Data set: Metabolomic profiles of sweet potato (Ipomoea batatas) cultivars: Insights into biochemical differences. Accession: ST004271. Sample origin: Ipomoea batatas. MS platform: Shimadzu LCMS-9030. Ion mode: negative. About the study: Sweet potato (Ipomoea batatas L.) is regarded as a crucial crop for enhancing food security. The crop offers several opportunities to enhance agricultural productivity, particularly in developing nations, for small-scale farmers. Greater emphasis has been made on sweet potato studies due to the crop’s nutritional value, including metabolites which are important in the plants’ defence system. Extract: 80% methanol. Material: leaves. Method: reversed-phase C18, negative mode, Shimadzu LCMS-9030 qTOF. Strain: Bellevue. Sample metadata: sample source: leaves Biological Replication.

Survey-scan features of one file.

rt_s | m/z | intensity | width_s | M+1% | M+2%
140 | 415.0890 | 9.1e2 | 27 | - | -
140 | 120.9961 | 3.2e3 | 13 | - | -
140 | 208.0544 | 1.4e3 | 15 | - | -
141 | 459.0530 | 1.4e3 | 22 | - | -
141 | 762.1598 | 9.5e2 | 7 | - | -
142 | 491.1417 | 9.0e2 | 15 | - | -
142 | 468.0005 | 1.3e3 | 13 | - | -
142 | 137.0241 | 9.7e2 | 10 | - | -
142 | 399.0402 | 1.4e3 | 14 | - | -
143 | 299.0776 | 2.8e3 | 9 | - | -
144 | 327.0722 | 1.1e3 | 11 | - | -
146 | 367.0657 | 1.5e3 | 16 | - | -
146 | 313.0931 | 1.4e3 | 12 | - | -
146 | 705.1691 | 1.6e3 | 12 | - | -
148 | 527.1405 | 1.0e3 | 8 | - | -
148 | 329.0881 | 1.2e3 | 10 | - | -
149 | 365.0647 | 1.3e3 | 10 | - | -
149 | 445.1364 | 1.0e3 | 10 | - | -
150 | 153.0191 | 1.5e3 | 6 | - | -
150 | 175.0610 | 3.6e3 | 11 | - | -
151 | 501.0818 | 1.1e3 | 13 | - | -
152 | 466.1082 | 1.1e3 | 11 | - | -
154 | 405.1409 | 9.5e2 | 12 | - | -
157 | 399.0940 | 2.0e3 | 13 | - | -
161 | 863.1853 | 1.4e3 | 18 | - | -
162 | 418.1076 | 1.4e3 | 13 | - | -
163 | 799.1958 | 1.1e3 | 17 | - | -
164 | 451.1253 | 1.6e3 | 20 | - | -
167 | 411.0914 | 2.5e3 | 11 | - | -
168 | 803.2265 | 1.1e3 | 18 | - | -
168 | 401.0627 | 9.3e2 | 5 | - | -
169 | 344.1071 | 2.5e3 | 13 | - | -
169 | 126.9046 | 1.2e3 | 44 | - | -
170 | 353.1461 | 1.4e3 | 6 | - | -
170 | 641.1529 | 1.2e3 | 26 | 44 | -
171 | 357.1193 | 1.4e3 | 10 | - | -
171 | 465.1409 | 9.3e2 | 12 | - | -
171 | 566.1370 | 1.6e3 | 6 | - | -
171 | 384.1023 | 1.4e3 | 7 | - | -
171 | 409.0754 | 3.1e3 | 7 | - | -
172 | 541.1169 | 3.4e3 | 8 | - | -
172 | 540.1217 | 1.9e3 | 9 | - | -
172 | 525.1237 | 2.2e3 | 6 | - | -
172 | 571.1285 | 1.9e3 | 6 | 36 | -
173 | 369.0292 | 1.6e3 | 25 | - | -
173 | 485.1309 | 3.6e3 | 8 | 27 | -
173 | 601.1128 | 1.0e3 | 7 | - | -
175 | 443.0584 | 1.5e3 | 3 | - | -
175 | 879.2207 | 1.1e3 | 5 | - | -
175 | 717.1670 | 2.0e3 | 6 | 36 | -
175 | 697.1963 | 1.6e3 | 5 | - | -
175 | 411.0471 | 2.3e3 | 4 | 25 | -
175 | 696.1883 | 2.0e3 | 10 | - | -
175 | 353.5107 | 1.3e3 | 3 | - | -
176 | 515.1417 | 3.2e3 | 25 | - | -
176 | 452.0053 | 1.5e3 | 8 | - | -
176 | 437.0437 | 1.1e3 | 4 | - | -
176 | 465.0734 | 1.1e3 | 12 | - | -
176 | 353.5803 | 1.1e3 | 1 | - | -
176 | 353.3661 | 1.3e3 | 1 | - | -
176 | 376.0736 | 1.2e3 | 7 | - | -
176 | 391.0446 | 1.0e3 | 8 | - | -
176 | 586.0430 | 9.2e2 | 7 | - | -
176 | 708.3664 | 2.3e3 | 1 | - | -
176 | 413.0442 | 9.9e2 | 4 | - | -
177 | 707.3472 | 2.8e3 | 3 | - | -
177 | 516.1450 | 9.7e2 | 18 | - | -
177 | 708.6796 | 1.1e3 | 3 | - | -
177 | 353.4156 | 9.4e2 | 1 | - | -
177 | 707.5502 | 1.3e3 | 1 | - | -
177 | 353.2223 | 2.1e3 | 7 | - | -
177 | 443.0839 | 2.9e3 | 27 | - | -
177 | 708.5473 | 1.6e3 | 1 | - | -
177 | 473.0406 | 1.5e3 | 10 | - | -
177 | 707.4937 | 1.1e3 | 2 | 67 | -
178 | 707.8484 | 1.8e3 | 3 | - | -
178 | 191.1386 | 1.6e3 | 1 | - | -
178 | 708.1040 | 1.9e3 | 2 | - | -
178 | 708.6408 | 1.4e3 | 2 | - | -
178 | 353.9222 | 1.1e3 | 4 | - | -
178 | 707.7855 | 1.5e3 | 2 | - | -
178 | 708.0615 | 1.2e3 | 3 | - | -
179 | 353.5960 | 2.1e3 | 2 | - | -
179 | 708.0342 | 1.8e3 | 3 | - | -
179 | 707.1165 | 1.1e3 | 2 | - | -
179 | 708.4443 | 9.6e2 | 2 | - | -
179 | 708.0195 | 2.0e3 | 2 | - | -
179 | 389.0649 | 1.1e3 | 14 | - | -
179 | 707.8901 | 1.7e3 | 2 | - | -
179 | 191.1493 | 9.6e2 | 2 | - | -
180 | 708.4543 | 1.9e3 | 3 | - | -
180 | 353.6972 | 1.8e3 | 2 | - | -
180 | 709.3406 | 1.2e3 | 2 | 43 | -
180 | 709.3057 | 1.4e3 | 2 | - | -
180 | 708.7077 | 9.1e2 | 2 | - | -
180 | 353.5571 | 2.1e3 | 2 | - | -
180 | 354.0108 | 1.0e3 | 2 | - | -
180 | 709.0521 | 1.4e3 | 5 | - | -
180 | 729.3047 | 1.1e3 | 7 | - | -
181 | 353.2778 | 9.4e2 | 6 | - | -
181 | 191.1378 | 2.1e3 | 4 | - | -
181 | 708.4974 | 1.6e3 | 2 | - | -
181 | 723.1254 | 1.0e3 | 15 | - | -
181 | 353.8551 | 1.1e3 | 5 | - | -
182 | 709.3284 | 2.2e3 | 4 | - | -
182 | 353.6965 | 1.3e3 | 1 | - | -
182 | 353.6220 | 1.2e3 | 5 | - | -
182 | 729.3425 | 1.0e3 | 5 | - | -
182 | 354.1859 | 1.8e3 | 20 | - | -
182 | 732.1736 | 1.6e3 | 19 | - | -
182 | 707.6739 | 1.4e3 | 4 | - | -
182 | 353.5990 | 2.7e3 | 4 | - | -
182 | 709.1158 | 2.3e3 | 2 | - | -
182 | 353.8337 | 1.6e3 | 4 | - | -
182 | 353.3629 | 1.7e3 | 9 | - | -
182 | 707.1151 | 9.8e2 | 1 | - | -
183 | 745.1390 | 3.4e3 | 23 | 42 | -
183 | 531.1162 | 1.0e3 | 12 | - | -
183 | 709.3396 | 1.8e3 | 2 | - | -
183 | 353.7246 | 1.8e3 | 6 | - | -
183 | 708.5144 | 1.4e3 | 2 | - | -
184 | 709.0600 | 2.4e3 | 4 | - | -
184 | 708.1061 | 2.4e3 | 2 | - | -
184 | 707.4531 | 1.1e3 | 7 | - | -
184 | 859.2437 | 3.9e3 | 16 | 27 | -
184 | 708.6758 | 1.3e3 | 2 | - | -
184 | 708.1138 | 2.7e3 | 13 | - | -
184 | 353.4157 | 2.1e3 | 2 | - | -
184 | 707.4141 | 1.2e3 | 7 | - | -
185 | 709.5417 | 1.6e3 | 3 | - | -
185 | 707.4913 | 1.5e3 | 3 | - | -
185 | 161.0242 | 9.8e2 | 8 | - | -
185 | 353.8144 | 9.3e2 | 6 | - | -
185 | 353.5966 | 2.3e3 | 1 | - | -
186 | 353.7882 | 2.0e3 | 15 | - | -
186 | 353.6788 | 1.5e3 | 4 | 76 | -
186 | 707.9982 | 1.3e3 | 2 | - | -
186 | 708.1448 | 2.6e3 | 11 | - | -
186 | 708.9339 | 3.7e3 | 8 | - | -
186 | 353.5547 | 2.2e3 | 7 | - | -
186 | 707.5570 | 1.9e3 | 4 | - | -
186 | 709.5292 | 1.5e3 | 5 | - | -
186 | 707.5817 | 1.5e3 | 5 | - | -
186 | 353.7600 | 1.2e3 | 4 | - | -
187 | 708.9054 | 3.8e3 | 2 | - | -
187 | 709.0878 | 3.2e3 | 9 | - | -
187 | 707.4693 | 1.2e3 | 5 | - | -
187 | 354.6903 | 1.1e3 | 13 | - | -
187 | 707.9922 | 2.9e3 | 13 | - | -
187 | 709.4514 | 1.7e3 | 15 | - | -
187 | 707.6121 | 2.3e3 | 11 | - | -
187 | 353.6223 | 2.4e3 | 2 | - | -
187 | 710.1233 | 1.8e3 | 4 | - | -
187 | 762.1046 | 1.5e3 | 18 | - | -
187 | 354.2553 | 1.5e3 | 19 | - | -
187 | 710.3107 | 1.2e3 | 3 | - | -
187 | 354.5405 | 1.2e3 | 20 | - | -
187 | 453.0588 | 1.1e3 | 16 | - | -
188 | 708.7689 | 2.9e3 | 14 | 54 | -
188 | 708.9928 | 2.6e3 | 14 | 111 | -
188 | 708.0218 | 2.4e3 | 12 | - | -
188 | 354.5141 | 1.3e3 | 22 | - | -
188 | 708.0498 | 2.7e3 | 8 | - | -
188 | 353.8140 | 1.1e3 | 9 | - | -
188 | 708.4594 | 3.2e3 | 10 | - | -
188 | 353.5987 | 2.7e3 | 7 | - | -
188 | 709.5375 | 2.5e3 | 3 | 68 | -
188 | 710.0620 | 1.7e3 | 1 | - | -
188 | 354.7468 | 1.3e3 | 15 | - | -
188 | 452.0629 | 2.6e3 | 20 | - | -
188 | 710.3228 | 1.6e3 | 1 | - | -
188 | 354.3449 | 1.6e3 | 18 | - | -
188 | 353.9670 | 1.2e3 | 9 | - | -
188 | 354.6092 | 1.1e3 | 2 | - | -
188 | 707.8764 | 3.2e3 | 8 | - | -
188 | 354.2085 | 2.6e3 | 26 | - | -
188 | 710.6448 | 1.0e3 | 12 | - | -
189 | 708.4283 | 2.4e3 | 10 | - | -
189 | 354.3022 | 1.9e3 | 22 | - | -
189 | 708.7361 | 1.2e3 | 6 | - | -
189 | 353.9887 | 1.5e3 | 14 | - | -
189 | 710.7322 | 1.1e3 | 6 | - | -
189 | 857.3951 | 9.4e2 | 2 | - | -
189 | 709.1212 | 2.4e3 | 15 | 85 | -
189 | 353.8335 | 2.2e3 | 10 | - | -
189 | 708.5220 | 1.8e3 | 11 | - | -
189 | 355.2055 | 1.3e3 | 22 | - | -
189 | 709.6998 | 1.0e3 | 5 | - | -
189 | 353.4578 | 2.2e3 | 12 | - | -
190 | 708.4898 | 2.7e3 | 6 | - | -
190 | 729.3041 | 1.8e3 | 13 | - | -
190 | 354.4839 | 1.7e3 | 15 | - | -
190 | 353.3048 | 1.7e3 | 6 | - | -
190 | 710.3342 | 1.2e3 | 3 | - | -
190 | 707.5289 | 2.6e3 | 10 | - | -
190 | 707.4604 | 2.5e3 | 2 | - | -
190 | 707.6475 | 2.1e3 | 11 | - | -
190 | 354.2318 | 2.0e3 | 24 | - | -
190 | 708.5831 | 2.0e3 | 12 | - | -
190 | 721.1639 | 1.7e3 | 24 | 53 | -
190 | 707.8438 | 2.9e3 | 9 | - | -
190 | 354.3897 | 1.5e3 | 20 | - | -
190 | 730.3232 | 9.8e2 | 2 | - | -
190 | 708.8668 | 2.6e3 | 12 | 32 | -
190 | 707.7106 | 2.1e3 | 10 | - | -
190 | 709.5601 | 2.1e3 | 8 | 96 | -
190 | 707.7454 | 2.4e3 | 13 | - | -
190 | 353.3894 | 2.2e3 | 11 | 99 | -
190 | 353.5263 | 1.9e3 | 5 | - | -
190 | 354.3662 | 1.7e3 | 21 | - | -
190 | 385.0779 | 1.0e3 | 22 | - | -
191 | 761.1014 | 3.8e3 | 21 | - | -
191 | 353.7653 | 1.9e3 | 6 | - | -
191 | 354.3258 | 1.7e3 | 14 | - | -
191 | 710.3714 | 1.2e3 | 5 | - | -
191 | 710.3129 | 9.4e2 | 1 | 72 | -
191 | 707.9380 | 3.0e3 | 6 | - | -
191 | 707.7795 | 2.8e3 | 10 | - | -
191 | 353.6562 | 2.4e3 | 9 | - | -
191 | 708.8037 | 2.3e3 | 13 | 121 | -
191 | 708.6452 | 2.2e3 | 7 | - | -
191 | 709.5889 | 2.0e3 | 6 | 40 | -
191 | 708.6787 | 1.7e3 | 10 | - | -
191 | 709.4072 | 1.8e3 | 13 | - | -
191 | 354.4579 | 1.5e3 | 20 | - | -
191 | 707.9021 | 3.0e3 | 5 | - | -
191 | 709.5342 | 2.8e3 | 2 | - | -
191 | 709.4926 | 1.9e3 | 13 | 22 | -
191 | 709.7373 | 1.0e3 | 7 | - | -
192 | 708.3952 | 3.8e3 | 11 | - | -
192 | 353.3305 | 2.6e3 | 17 | - | -
192 | 708.0803 | 2.5e3 | 9 | - | -
192 | 707.6833 | 2.2e3 | 3 | - | -
192 | 709.6644 | 1.6e3 | 2 | - | -
192 | 353.3048 | 1.8e3 | 5 | - | -
192 | 353.9229 | 1.5e3 | 11 | - | -
192 | 353.4296 | 1.4e3 | 17 | - | -
192 | 353.4853 | 2.5e3 | 21 | - | -
192 | 353.5098 | 2.3e3 | 8 | 62 | -
192 | 325.0933 | 1.9e3 | 17 | - | -
192 | 353.9454 | 1.8e3 | 20 | - | -
192 | 710.7723 | 1.3e3 | 5 | - | -
192 | 353.8976 | 1.2e3 | 10 | - | -
192 | 709.2772 | 1.1e3 | 3 | - | -
192 | 707.0827 | 1.1e3 | 1 | - | -
192 | 354.8129 | 9.2e2 | 17 | - | -
192 | 356.0984 | 2.9e3 | 21 | - | -
192 | 353.5773 | 2.4e3 | 5 | - | -
192 | 709.3673 | 2.4e3 | 13 | - | -
192 | 354.4106 | 1.6e3 | 16 | - | -
192 | 723.1782 | 1.0e3 | 28 | - | -
192 | 707.0581 | 9.3e2 | 2 | - | -
192 | 707.9615 | 2.2e3 | 12 | - | -
192 | 708.6165 | 2.1e3 | 10 | 196 | -
192 | 353.7454 | 1.8e3 | 2 | - | -
192 | 354.4333 | 1.6e3 | 16 | - | -
192 | 353.6222 | 1.4e3 | 10 | - | -
192 | 352.0771 | 1.1e3 | 16 | - | -
192 | 710.6855 | 1.0e3 | 10 | - | -
192 | 709.9566 | 9.6e2 | 13 | - | -
193 | 706.1734 | 3.4e3 | 19 | - | -
193 | 354.0321 | 2.0e3 | 14 | - | -
193 | 354.2772 | 1.7e3 | 22 | - | -
193 | 707.6698 | 2.1e3 | 3 | - | -
193 | 193.0608 | 1.6e3 | 14 | - | -
193 | 709.9956 | 1.3e3 | 11 | - | -
193 | 353.2889 | 1.1e3 | 14 | - | -
193 | 354.8669 | 9.5e2 | 20 | - | -
193 | 707.8069 | 3.4e3 | 10 | 69 | -
193 | 710.0902 | 1.9e3 | 2 | - | -
193 | 727.1711 | 1.6e3 | 23 | - | -
193 | 354.7202 | 1.2e3 | 22 | 37 | -
193 | 707.5570 | 1.2e3 | 4 | - | -
193 | 680.1396 | 1.0e3 | 12 | - | -
193 | 715.1696 | 1.0e3 | 20 | - | -
193 | 351.0727 | 3.4e3 | 21 | - | -
193 | 709.8370 | 1.1e3 | 9 | - | -
194 | 708.9601 | 3.3e3 | 7 | - | -
194 | 709.3064 | 1.3e3 | 4 | - | -
194 | 709.9138 | 1.3e3 | 7 | - | -
194 | 708.5517 | 2.2e3 | 6 | - | -
194 | 367.0676 | 2.1e3 | 27 | - | -
194 | 354.6601 | 1.0e3 | 19 | 54 | -
194 | 354.7887 | 1.1e3 | 22 | - | -
194 | 710.3333 | 9.6e2 | 2 | - | -
194 | 710.7288 | 9.1e2 | 1 | - | -
194 | 353.6991 | 2.0e3 | 9 | - | -
194 | 353.3656 | 1.9e3 | 12 | - | -
194 | 708.7075 | 1.5e3 | 4 | - | -
194 | 708.1432 | 2.4e3 | 1 | - | -
194 | 710.2787 | 1.1e3 | 2 | - | -
194 | 660.1606 | 9.4e2 | 9 | - | -
194 | 355.3056 | 9.1e2 | 4 | - | -
195 | 708.9345 | 1.9e3 | 2 | - | -
195 | 354.0550 | 1.7e3 | 8 | - | -
195 | 354.6337 | 1.0e3 | 13 | - | -
195 | 353.8343 | 1.6e3 | 1 | - | -
195 | 710.0630 | 9.3e2 | 3 | - | -
196 | 435.0704 | 3.2e3 | 29 | - | -
196 | 353.5982 | 2.2e3 | 1 | - | -
196 | 353.7684 | 1.5e3 | 2 | - | -
196 | 352.0763 | 1.0e3 | 7 | - | -
196 | 353.7228 | 1.8e3 | 4 | - | -
196 | 352.9738 | 9.6e2 | 2 | - | -
196 | 708.4624 | 2.1e3 | 1 | - | -
196 | 729.3423 | 1.6e3 | 8 | - | -
196 | 708.5141 | 1.4e3 | 3 | - | -
197 | 578.1397 | 2.5e3 | 7 | 31 | -
197 | 707.4572 | 1.8e3 | 3 | - | -
197 | 708.9592 | 1.8e3 | 2 | - | -
197 | 353.5945 | 1.0e3 | 3 | - | -
197 | 933.2402 | 9.8e2 | 9 | - | -
197 | 707.4806 | 1.8e3 | 2 | 121 | -
197 | 708.9398 | 1.5e3 | 2 | - | -
197 | 708.0637 | 1.1e3 | 2 | - | -
198 | 708.3536 | 3.4e3 | 3 | - | -
198 | 707.7662 | 1.2e3 | 2 | - | -
198 | 708.4412 | 9.9e2 | 1 | - | -
198 | 708.1201 | 1.5e3 | 1 | - | -
198 | 376.0739 | 1.4e3 | 9 | - | -
198 | 707.5171 | 1.3e3 | 2 | - | -
199 | 708.3185 | 2.6e3 | 3 | - | -
199 | 707.5483 | 1.5e3 | 2 | 74 | -
199 | 708.3616 | 2.7e3 | 2 | - | -
199 | 190.9954 | 1.1e3 | 1 | - | -
199 | 707.3463 | 3.0e3 | 3 | - | -
199 | 367.1042 | 1.8e3 | 6 | - | -
199 | 707.9641 | 1.3e3 | 3 | - | -
199 | 353.0127 | 2.0e3 | 2 | - | -
199 | 789.2017 | 1.2e3 | 5 | - | -
199 | 353.3667 | 1.1e3 | 3 | - | -
200 | 437.0439 | 1.0e3 | 7 | - | -
200 | 707.9264 | 9.8e2 | 1 | - | -
200 | 353.2202 | 3.4e3 | 5 | - | -
200 | 819.2310 | 3.1e3 | 6 | 40 | -
200 | 708.3289 | 2.0e3 | 3 | - | -
200 | 353.4102 | 1.3e3 | 2 | - | -
200 | 751.1481 | 1.1e3 | 11 | - | -
200 | 728.1546 | 2.5e3 | 9 | - | -
200 | 504.1448 | 1.7e3 | 7 | - | -
200 | 487.1048 | 1.0e3 | 9 | - | -
201 | 788.1991 | 3.0e3 | 5 | - | -
201 | 913.2067 | 2.8e3 | 5 | 57 | -
201 | 453.0124 | 1.1e3 | 30 | - | -
201 | 353.3327 | 9.3e2 | 2 | - | -
201 | 452.1286 | 2.6e3 | 6 | 33 | -
201 | 353.3022 | 1.0e3 | 2 | - | -
201 | 554.6214 | 9.7e2 | 5 | - | -
201 | 599.1993 | 1.5e3 | 6 | - | -
201 | 803.2255 | 2.9e3 | 6 | 44 | -
201 | 554.1188 | 1.6e3 | 5 | - | -
202 | 383.0459 | 1.8e3 | 10 | - | -
202 | 411.0467 | 1.8e3 | 9 | - | -
202 | 443.0583 | 1.3e3 | 7 | - | -
202 | 642.1556 | 1.3e3 | 4 | - | -
202 | 293.1242 | 9.7e2 | 9 | - | -
202 | 753.1940 | 9.1e2 | 6 | - | -
202 | 708.3405 | 1.5e3 | 3 | - | -
202 | 519.1135 | 1.2e3 | 6 | - | -
202 | 707.3275 | 1.1e3 | 2 | - | -
202 | 665.1743 | 1.0e3 | 6 | - | -
202 | 353.7749 | 1.0e3 | 4 | - | -
203 | 641.1527 | 2.6e3 | 6 | - | -
203 | 391.0463 | 1.0e3 | 8 | - | -
203 | 411.1279 | 1.5e3 | 6 | - | -
204 | 413.1674 | 1.2e3 | 7 | - | -
204 | 319.0826 | 2.6e3 | 5 | 35 | -
204 | 539.1193 | 1.2e3 | 6 | - | -
204 | 813.2459 | 1.2e3 | 6 | - | -
204 | 445.1989 | 9.2e2 | 5 | - | -
204 | 427.0888 | 3.2e3 | 6 | 21 | -
204 | 819.1981 | 9.4e2 | 4 | - | -
204 | 750.1459 | 1.4e3 | 6 | - | -
204 | 609.1479 | 1.3e3 | 5 | - | -
204 | 873.1960 | 1.2e3 | 4 | - | -
204 | 721.1997 | 9.6e2 | 4 | - | -
204 | 610.1495 | 9.0e2 | 4 | - | -
205 | 460.1550 | 1.5e3 | 7 | - | -
205 | 819.2698 | 9.7e2 | 4 | - | -
205 | 510.1338 | 1.3e3 | 5 | - | -
205 | 417.1413 | 1.3e3 | 3 | - | -
205 | 739.2057 | 1.3e3 | 3 | - | -
205 | 357.1195 | 1.1e3 | 4 | - | -
205 | 383.0084 | 1.5e3 | 6 | - | -
205 | 594.1404 | 1.4e3 | 4 | - | -
205 | 627.1540 | 1.4e3 | 11 | - | -
205 | 691.1893 | 1.2e3 | 4 | - | -
205 | 750.6496 | 9.0e2 | 4 | - | -
206 | 515.1404 | 2.8e3 | 4 | - | -
206 | 927.2061 | 1.5e3 | 12 | 51 | -
206 | 398.1098 | 9.8e2 | 5 | - | -
206 | 409.0761 | 1.6e3 | 4 | - | -
206 | 329.0906 | 2.0e3 | 7 | - | -
206 | 423.0889 | 1.2e3 | 2 | - | -
206 | 705.1002 | 1.3e3 | 4 | - | -
206 | 337.0930 | 1.7e3 | 4 | - | -
206 | 769.2041 | 1.2e3 | 6 | - | -
207 | 841.2403 | 3.4e3 | 3 | 33 | -
207 | 291.0771 | 1.5e3 | 3 | - | -
207 | 499.1471 | 1.4e3 | 4 | - | -
